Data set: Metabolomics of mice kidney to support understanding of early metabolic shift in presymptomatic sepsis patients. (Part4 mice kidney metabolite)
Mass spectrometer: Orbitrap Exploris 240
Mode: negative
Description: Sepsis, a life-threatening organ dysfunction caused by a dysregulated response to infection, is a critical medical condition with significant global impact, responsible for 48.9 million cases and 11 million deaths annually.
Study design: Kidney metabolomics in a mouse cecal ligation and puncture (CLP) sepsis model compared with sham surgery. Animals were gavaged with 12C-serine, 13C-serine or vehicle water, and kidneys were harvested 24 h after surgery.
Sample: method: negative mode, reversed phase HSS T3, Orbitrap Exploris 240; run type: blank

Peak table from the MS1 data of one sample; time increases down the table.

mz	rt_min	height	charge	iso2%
654.720	2.77	3.2e4	-	-
171.904	2.84	2.7e4	-	-
123.878	2.87	1.1e5	-	-
216.872	2.87	4.2e4	-	-
212.877	2.87	3.2e4	-	-
283.856	2.88	1.0e5	-	-
285.853	2.88	5.9e4	-	-
556.720	2.89	2.5e4	-	-
232.859	2.92	3.1e4	-	-
244.884	2.99	3.2e4	-	-
332.796	2.99	2.4e4	-	-
218.868	3.03	3.4e4	-	-
191.867	3.03	3.2e4	-	-
145.941	3.08	4.2e4	-	-
216.870	3.09	4.0e4	-	-
213.873	3.11	1.2e5	-	-
165.844	3.11	9.1e4	-	-
141.913	3.22	6.5e4	-	-
169.907	3.23	7.5e4	-	-
205.936	3.23	4.9e4	-	-
216.870	3.23	4.1e4	-	-
455.787	3.23	4.1e4	-	-
208.934	3.23	2.8e4	-	-
107.907	3.24	2.7e4	-	-
309.856	3.27	4.7e4	-	-
484.789	3.32	3.4e4	-	-
102.934	3.43	7.8e4	-	-
91.004	3.46	5.2e4	-	-
214.892	3.47	2.5e4	-	-
216.871	3.53	4.0e4	-	-
147.947	3.53	2.6e4	-	-
155.910	3.54	5.8e4	-	-
208.935	3.54	3.2e4	-	-
216.871	3.58	3.6e4	-	-
101.934	3.61	4.3e4	-	-
98.939	3.61	2.7e4	-	-
102.934	3.65	8.6e4	-	-
145.941	3.66	4.0e4	-	-
141.913	3.68	6.3e4	-	-
255.861	3.70	3.5e4	-	-
